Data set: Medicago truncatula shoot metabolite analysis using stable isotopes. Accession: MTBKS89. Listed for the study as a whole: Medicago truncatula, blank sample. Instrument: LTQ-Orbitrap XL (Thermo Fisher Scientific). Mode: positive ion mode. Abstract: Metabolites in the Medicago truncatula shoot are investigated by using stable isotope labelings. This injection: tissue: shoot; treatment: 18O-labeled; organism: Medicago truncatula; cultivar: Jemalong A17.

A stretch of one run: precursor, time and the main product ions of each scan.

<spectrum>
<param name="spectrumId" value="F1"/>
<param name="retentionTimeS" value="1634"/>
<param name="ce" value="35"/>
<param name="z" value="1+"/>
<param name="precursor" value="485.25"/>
<mz>163.25 231.00 235.09 248.97 267.22 289.31 291.40 303.36 305.03 306.38 322.99 339.47 341.53 384.17 392.57 397.49 399.35 403.13 410.60 412.79 421.58 423.05 429.29 434.30 439.48 441.33 447.16 449.19 452.06 453.25 462.23 464.58 465.24 467.11 468.19 476.13</mz>
<intensity>44 76 100 94 87 46 62 54 70 57 107 43 57 54 99 91 51 55 63 50 76 72 87 61 122 243 188 163 52 67 48 88 195 999 61 56</intensity>
</spectrum>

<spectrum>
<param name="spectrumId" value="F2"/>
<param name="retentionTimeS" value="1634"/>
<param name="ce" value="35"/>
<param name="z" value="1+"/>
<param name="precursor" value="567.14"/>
<mz>317.21 319.16 523.22 529.37 547.39 549.28</mz>
<intensity>76 999 34 41 18 43</intensity>
</spectrum>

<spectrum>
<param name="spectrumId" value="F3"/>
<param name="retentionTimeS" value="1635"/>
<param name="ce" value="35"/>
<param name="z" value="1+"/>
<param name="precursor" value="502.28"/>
<mz>218.63 231.10 233.96 235.05 249.02 251.00 323.07 341.24 342.99 361.24 363.32 373.83 377.04 379.21 392.71 410.95 413.59 417.50 428.83 431.20 442.35 455.44 456.24 457.37 458.52 459.32 466.37 467.14 469.34 470.25 471.04 481.05 482.40 483.46 484.40 485.10</mz>
<intensity>76 87 127 115 709 134 100 179 75 108 85 162 91 302 92 357 275 81 152 101 108 210 154 298 228 275 120 82 84 424 76 320 324 581 999 706</intensity>
</spectrum>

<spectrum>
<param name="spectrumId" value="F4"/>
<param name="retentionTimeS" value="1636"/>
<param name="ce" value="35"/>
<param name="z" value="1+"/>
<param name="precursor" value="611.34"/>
<mz>209.70 275.26 289.05 303.23 313.51 324.69 325.41 345.26 347.31 362.33 363.23 430.37 433.41 458.02 465.50 490.24 493.19 507.02 523.32 525.16 529.47 544.92 548.78 549.48 555.25 567.32 568.28 573.05 574.72 575.40 579.13 588.50 591.17 592.77 593.39 594.60</mz>
<intensity>27 40 30 29 56 41 77 99 34 39 60 37 50 28 37 48 28 127 67 83 45 39 28 103 43 548 43 285 61 152 48 38 274 160 999 59</intensity>
</spectrum>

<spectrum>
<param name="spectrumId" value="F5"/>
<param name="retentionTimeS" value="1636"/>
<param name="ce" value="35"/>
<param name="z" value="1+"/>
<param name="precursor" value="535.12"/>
<mz>285.18 287.21 491.17 517.17</mz>
<intensity>68 999 23 24</intensity>
</spectrum>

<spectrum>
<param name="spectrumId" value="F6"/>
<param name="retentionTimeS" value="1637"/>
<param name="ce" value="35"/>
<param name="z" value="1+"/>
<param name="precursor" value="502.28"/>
<mz>218.53 219.16 230.99 248.94 250.01 251.10 253.12 266.80 289.20 304.89 307.00 339.25 341.29 375.22 379.11 392.97 410.29 410.94 413.63 415.09 428.56 447.27 455.03 457.48 458.57 459.34 464.37 465.22 466.25 467.12 469.19 470.23 481.32 482.44 483.41 484.69</mz>
<intensity>88 123 151 849 53 34 36 34 34 71 91 31 36 37 33 51 149 325 30 49 33 37 34 99 36 125 36 69 241 97 45 46 54 66 366 999</intensity>
</spectrum>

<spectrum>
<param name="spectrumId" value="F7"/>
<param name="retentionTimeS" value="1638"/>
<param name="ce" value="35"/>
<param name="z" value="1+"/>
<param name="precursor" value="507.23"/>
<mz>259.26 287.19 357.27 401.23 402.25 403.23 463.46 489.32</mz>
<intensity>22 40 12 999 19 45 17 16</intensity>
</spectrum>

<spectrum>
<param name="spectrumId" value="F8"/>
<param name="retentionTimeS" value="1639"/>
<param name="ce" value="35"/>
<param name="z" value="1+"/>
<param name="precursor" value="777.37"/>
<mz>237.18 273.27 274.38 275.38 276.19 419.07 429.27 445.59 451.33 453.21 455.19 505.28 509.47 572.05 573.86 615.16 626.92 628.58 630.60 632.48 633.34 663.15 690.03 696.58 711.55 713.14 717.81 731.58 733.46 739.52 745.52 748.28 757.25 758.61 759.36 767.54</mz>
<intensity>75 999 289 107 110 79 75 77 82 333 73 72 162 125 100 136 98 99 153 75 119 77 73 74 111 83 157 188 682 95 136 83 190 403 466 90</intensity>
</spectrum>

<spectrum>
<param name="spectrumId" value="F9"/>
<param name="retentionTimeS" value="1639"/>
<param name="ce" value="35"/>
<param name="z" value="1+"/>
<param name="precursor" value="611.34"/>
<mz>257.16 267.25 271.34 275.23 287.13 289.23 303.34 305.43 325.34 327.31 343.09 345.24 347.36 363.26 463.43 507.24 509.37 513.28 525.05 529.78 543.09 549.37 551.55 565.27 567.35 573.17 574.74 579.42 581.26 588.12 591.22 593.14 594.28 594.99 601.08 601.86</mz>
<intensity>27 30 27 29 33 30 41 33 52 30 70 70 40 83 31 109 63 34 49 44 28 102 27 110 362 88 121 30 28 64 245 999 44 36 41 63</intensity>
</spectrum>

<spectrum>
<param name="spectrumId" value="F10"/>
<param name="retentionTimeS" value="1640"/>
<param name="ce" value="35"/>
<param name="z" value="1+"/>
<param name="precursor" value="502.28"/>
<mz>216.95 218.28 219.10 231.08 236.80 249.01 250.04 251.03 304.94 306.48 307.10 322.48 341.10 375.15 379.22 392.67 409.26 410.37 411.15 427.08 428.37 429.02 446.86 449.09 457.34 459.34 465.02 466.23 467.04 469.17 470.32 481.35 482.30 483.34 484.06 484.85</mz>
<intensity>46 62 204 121 31 891 47 40 60 33 92 28 34 36 29 49 33 185 343 28 49 31 36 29 65 80 59 198 98 32 29 35 75 280 210 999</intensity>
</spectrum>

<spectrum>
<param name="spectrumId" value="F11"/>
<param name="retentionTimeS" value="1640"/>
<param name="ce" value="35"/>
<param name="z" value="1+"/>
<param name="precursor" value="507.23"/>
<mz>259.12 287.19 401.23 402.38 403.27 463.40</mz>
<intensity>13 40 999 33 48 13</intensity>
</spectrum>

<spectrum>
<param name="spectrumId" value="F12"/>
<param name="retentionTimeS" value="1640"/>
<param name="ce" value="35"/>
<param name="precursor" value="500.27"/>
<mz>216.32 217.18 231.16 249.04 304.66 319.26 321.30 327.26 342.19 345.36 355.27 373.10 375.40 391.10 402.62 409.01 412.27 427.20 431.31 435.15 440.26 445.30 453.25 454.25 455.38 456.43 462.22 464.18 464.94 468.16 479.85 481.04 482.20 482.85 489.91 490.79</mz>
<intensity>43 43 45 165 42 36 32 33 42 38 276 106 32 34 35 124 50 43 52 48 54 40 38 36 48 120 34 64 132 999 61 56 339 538 42 99</intensity>
</spectrum>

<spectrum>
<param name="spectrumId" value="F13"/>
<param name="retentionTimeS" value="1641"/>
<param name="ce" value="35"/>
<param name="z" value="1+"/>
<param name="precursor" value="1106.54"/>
<mz>395.63 396.42 401.42 411.10 421.52 428.16 457.08 485.65 550.43 631.62 648.86 693.62 695.43 696.51 703.84 722.67 754.02 762.63 800.34 843.47 873.34 894.18 897.54 929.57 930.26 943.66 944.57 960.61 1030.33 1049.82 1054.33 1062.21 1070.41 1073.23 1087.87 1088.70</mz>
<intensity>156 148 155 284 301 232 260 155 173 254 211 319 349 999 427 214 237 226 170 202 151 186 546 234 579 683 627 150 183 193 405 851 146 169 205 181</intensity>
</spectrum>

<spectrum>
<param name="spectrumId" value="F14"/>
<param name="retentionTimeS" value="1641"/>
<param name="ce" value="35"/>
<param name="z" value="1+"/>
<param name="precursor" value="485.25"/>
<mz>198.99 217.19 231.33 237.25 248.89 291.24 292.36 305.31 309.11 339.47 341.21 363.30 366.15 383.45 387.51 393.06 395.53 411.05 421.17 423.46 425.55 427.20 439.28 441.35 447.23 449.19 452.50 453.15 464.59 465.31 466.15 467.28 468.62 469.36 470.13 476.58</mz>
<intensity>111 99 98 210 103 173 88 105 87 94 97 87 258 154 105 185 101 408 190 122 156 94 791 548 133 193 205 396 110 252 89 999 190 89 96 149</intensity>
</spectrum>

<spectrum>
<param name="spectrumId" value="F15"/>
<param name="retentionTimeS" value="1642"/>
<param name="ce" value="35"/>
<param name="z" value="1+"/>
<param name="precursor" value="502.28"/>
<mz>162.96 216.80 218.85 231.05 234.94 248.94 250.04 251.07 266.66 304.93 306.81 355.20 374.64 377.15 379.16 393.07 408.97 410.82 413.17 448.38 455.41 457.35 458.47 459.47 465.18 466.29 466.97 468.71 469.32 470.25 481.00 481.74 482.60 483.23 484.60 486.01</mz>
<intensity>24 35 134 87 24 639 31 25 37 38 79 28 42 29 56 59 30 415 31 27 22 57 23 81 62 128 70 39 98 43 49 42 73 132 999 22</intensity>
</spectrum>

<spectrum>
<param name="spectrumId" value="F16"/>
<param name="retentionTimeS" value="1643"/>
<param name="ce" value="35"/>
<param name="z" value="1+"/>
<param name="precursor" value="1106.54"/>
<mz>433.19 434.77 457.56 503.04 647.26 695.61 696.64 724.62 732.94 781.12 797.60 800.26 815.41 827.82 828.87 850.30 895.73 896.64 929.60 930.59 941.52 942.72 943.80 944.59 992.60 995.34 1019.72 1043.32 1045.48 1059.78 1062.56 1077.69 1085.87 1087.97 1088.78 1095.62</mz>
<intensity>578 452 614 117 109 902 831 240 172 111 246 222 208 114 195 152 109 430 383 416 139 113 897 999 197 126 247 643 131 130 503 122 122 168 163 717</intensity>
</spectrum>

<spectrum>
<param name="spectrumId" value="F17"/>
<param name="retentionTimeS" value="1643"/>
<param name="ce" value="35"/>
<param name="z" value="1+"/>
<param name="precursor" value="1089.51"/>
<mz>417.30 450.44 500.92 540.62 602.59 611.30 618.44 639.01 751.68 775.07 805.75 857.83 873.50 876.77 893.91 913.48 939.62 945.50 987.21 998.58 1001.61 1004.03 1037.66 1043.65 1045.61 1057.69 1069.55 1071.80</mz>
<intensity>181 300 252 377 538 479 306 390 320 86 297 80 264 288 249 471 279 500 84 377 573 492 765 360 999 495 401 200</intensity>
</spectrum>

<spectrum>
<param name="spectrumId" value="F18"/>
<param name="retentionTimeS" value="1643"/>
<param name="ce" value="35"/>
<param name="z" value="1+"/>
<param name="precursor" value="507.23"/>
<mz>259.16 287.12 357.25 401.21 402.24 403.25 417.33 449.30 462.23 463.37 489.07</mz>
<intensity>52 150 20 999 29 59 27 14 12 28 26</intensity>
</spectrum>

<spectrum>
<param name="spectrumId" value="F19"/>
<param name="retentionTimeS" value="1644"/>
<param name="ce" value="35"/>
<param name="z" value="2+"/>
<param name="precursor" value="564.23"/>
<mz>401.33 410.15 421.33 423.16 425.28 431.75 445.24 449.24 453.32 454.22 458.31 467.16 475.17 476.21 480.30 485.02 489.32 498.33 519.29 523.14 532.43 533.37 541.16 542.30 546.21 555.32 625.05 643.18 699.33 717.30 734.83 831.15 849.20 867.21 977.32 995.29</mz>
<intensity>18 56 24 26 15 15 27 28 34 20 77 59 24 247 15 20 24 999 18 15 20 21 46 50 177 240 53 34 42 38 15 26 33 19 46 30</intensity>
</spectrum>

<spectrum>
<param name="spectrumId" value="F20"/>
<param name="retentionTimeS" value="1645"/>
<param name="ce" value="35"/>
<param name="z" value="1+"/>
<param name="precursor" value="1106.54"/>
<mz>393.34 395.39 410.98 421.35 439.15 455.24 457.23 485.03 503.01 553.04 567.07 588.89 597.26 598.73 602.59 603.20 612.53 613.26 614.53 615.20 631.34 632.98 634.30 634.97 649.03 660.64 661.32 678.81 697.53 744.58 781.01 807.05 824.03 824.92 943.23 956.84</mz>
<intensity>44 40 65 59 125 35 999 67 337 33 110 48 31 34 37 147 56 65 39 113 95 104 32 33 699 65 43 211 33 29 102 86 44 376 28 100</intensity>
</spectrum>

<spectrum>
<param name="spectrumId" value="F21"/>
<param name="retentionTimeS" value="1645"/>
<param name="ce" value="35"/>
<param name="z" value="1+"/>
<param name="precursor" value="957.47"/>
<mz>402.99 479.26 485.35 497.20 529.54 534.27 558.18 591.58 610.73 664.28 679.43 690.47 703.59 709.46 725.63 751.30 767.35 775.64 794.87 795.60 797.74 845.48 850.27 853.55 869.33 871.38 872.24 893.16 894.75 895.66 910.46 913.67 925.18 937.40 938.98 939.68</mz>
<intensity>175 236 111 140 152 149 377 195 241 262 587 471 358 197 184 153 199 370 402 175 280 192 126 247 274 522 189 141 248 130 93 268 466 999 744 351</intensity>
</spectrum>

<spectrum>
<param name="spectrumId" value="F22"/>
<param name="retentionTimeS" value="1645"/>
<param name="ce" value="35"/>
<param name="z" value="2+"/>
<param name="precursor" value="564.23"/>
<mz>388.32 401.26 410.29 421.33 423.40 425.48 432.36 436.36 445.29 449.25 453.38 454.27 457.16 458.26 467.33 475.39 476.26 489.23 498.27 532.22 533.38 541.00 542.19 546.27 555.32 583.11 625.04 643.11 699.34 717.17 735.11 831.18 849.14 867.17 977.30 995.37</mz>
<intensity>21 19 62 18 26 16 17 18 23 20 42 31 26 70 79 31 290 28 999 23 25 45 40 117 220 17 75 51 45 64 19 30 48 16 35 21</intensity>
</spectrum>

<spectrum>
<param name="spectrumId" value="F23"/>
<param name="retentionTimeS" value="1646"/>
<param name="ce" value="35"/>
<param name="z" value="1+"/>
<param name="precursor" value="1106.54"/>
<mz>355.62 433.28 434.17 489.64 515.65 589.49 695.59 696.87 697.62 715.84 747.55 799.76 820.43 829.92 837.66 859.69 863.79 864.41 897.03 931.35 945.48 950.70 981.77 985.37 993.74 1029.76 1061.45 1063.36 1075.31 1078.46 1079.82 1087.15 1089.79 1091.65</mz>
<intensity>17 179 19 49 18 19 115 204 999 29 19 41 23 28 23 26 29 34 12 64 31 22 19 17 32 22 63 343 38 31 18 50 11 22</intensity>
</spectrum>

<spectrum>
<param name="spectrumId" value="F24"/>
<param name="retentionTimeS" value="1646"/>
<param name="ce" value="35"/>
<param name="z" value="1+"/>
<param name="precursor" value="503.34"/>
<mz>173.27 203.18 219.32 249.22 255.11 273.08 331.22 377.36 395.29 399.25 411.05 413.51 415.29 417.34 421.36 423.22 429.23 436.68 439.21 441.35 442.64 449.24 454.50 457.26 458.44 459.29 466.82 467.54 468.43 470.06 471.24 483.55 484.60 485.27 486.32 494.25</mz>
<intensity>23 70 13 19 39 18 29 85 74 87 38 14 29 37 46 164 17 20 197 218 14 20 13 999 22 222 27 53 20 31 34 55 100 455 20 30</intensity>
</spectrum>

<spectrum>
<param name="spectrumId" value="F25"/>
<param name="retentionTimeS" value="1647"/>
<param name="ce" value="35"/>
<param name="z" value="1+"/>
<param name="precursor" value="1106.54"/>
<mz>393.36 395.35 411.38 421.33 433.23 439.25 457.23 465.20 485.24 503.05 553.12 567.13 588.74 598.75 602.61 603.26 612.94 615.05 631.37 632.95 634.95 649.06 661.02 678.87 695.63 696.62 697.53 744.90 780.88 788.76 793.04 806.61 807.24 823.97 824.80 956.75</mz>
<intensity>34 33 57 70 41 128 999 73 63 344 46 102 34 36 48 148 53 175 96 141 34 768 125 235 51 37 68 41 168 40 39 48 89 52 513 99</intensity>
</spectrum>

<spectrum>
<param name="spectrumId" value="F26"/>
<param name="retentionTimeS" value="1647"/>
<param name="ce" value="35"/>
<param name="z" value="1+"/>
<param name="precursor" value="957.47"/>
<mz>337.42 439.88 465.35 481.48 527.67 550.41 565.27 638.21 659.57 668.21 679.49 727.77 729.33 730.76 749.13 763.30 776.39 781.26 790.48 793.58 795.56 825.36 831.77 840.24 841.41 843.74 855.54 887.43 889.42 893.51 894.59 910.85 913.51 922.07 925.03 937.38</mz>
<intensity>142 350 261 145 162 364 130 286 239 227 496 227 245 222 176 175 228 316 145 431 749 357 423 203 415 318 344 893 282 619 579 451 277 164 807 999</intensity>
</spectrum>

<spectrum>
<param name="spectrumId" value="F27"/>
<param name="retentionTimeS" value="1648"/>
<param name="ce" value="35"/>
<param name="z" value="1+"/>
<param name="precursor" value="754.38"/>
<mz>231.12 249.00 249.99 263.71 264.68 303.19 304.89 306.07 307.14 319.14 320.41 321.10 322.20 322.98 336.50 338.41 339.12 340.23 355.06 356.87 375.11 392.35 393.07 410.68 411.61 413.10 449.22 518.88 547.72 574.70 709.52 718.74 733.40 735.25 736.56 739.19</mz>
<intensity>999 424 62 74 62 411 628 76 61 87 137 773 66 63 61 102 406 71 93 712 103 58 430 284 62 57 58 82 70 228 78 67 74 139 213 66</intensity>
</spectrum>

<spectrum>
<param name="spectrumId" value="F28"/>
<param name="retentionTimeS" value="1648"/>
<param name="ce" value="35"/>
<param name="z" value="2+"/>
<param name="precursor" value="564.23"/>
<mz>388.34 410.15 421.35 423.31 425.38 431.34 432.34 436.29 445.40 449.18 453.23 454.29 458.24 467.27 476.14 489.28 498.20 499.22 532.22 533.37 541.13 542.16 546.23 554.69 555.34 583.09 606.98 625.02 643.01 699.21 716.68 717.43 831.16 849.19 977.44 995.35</mz>
<intensity>32 78 19 36 24 21 25 27 70 31 34 55 62 186 455 49 999 22 34 24 29 51 153 20 157 18 17 72 48 52 19 55 19 62 32 27</intensity>
</spectrum>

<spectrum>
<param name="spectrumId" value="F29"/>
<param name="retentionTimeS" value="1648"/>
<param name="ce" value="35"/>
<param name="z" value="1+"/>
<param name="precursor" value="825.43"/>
<mz>291.11 401.15 429.53 442.34 449.50 484.53 503.17 513.23 525.46 531.65 552.78 556.45 569.17 592.39 620.93 625.32 627.27 635.64 668.81 680.27 693.60 699.44 711.36 739.46 747.46 761.50 774.72 778.26 779.78 781.41 792.98 793.58 795.24 805.27 807.06 807.68</mz>
<intensity>321 268 207 270 282 190 225 167 276 153 231 232 166 215 360 324 218 196 370 452 228 263 278 165 200 288 301 155 197 999 490 231 238 423 155 518</intensity>
</spectrum>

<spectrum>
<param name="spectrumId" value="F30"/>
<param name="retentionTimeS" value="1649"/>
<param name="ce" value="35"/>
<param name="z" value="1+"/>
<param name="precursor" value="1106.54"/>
<mz>411.12 421.27 433.37 439.26 457.22 465.25 485.35 503.05 567.28 588.75 599.12 603.07 612.60 613.21 615.23 631.29 633.04 648.51 649.24 660.50 661.25 678.25 679.05 695.38 697.57 745.09 780.83 792.69 806.95 810.50 823.91 824.87 939.09 955.84 956.49 957.11</mz>
<intensity>47 50 44 120 999 93 69 333 118 40 42 236 43 62 125 118 86 132 670 79 84 56 194 81 119 70 168 44 101 46 39 560 37 47 83 57</intensity>
</spectrum>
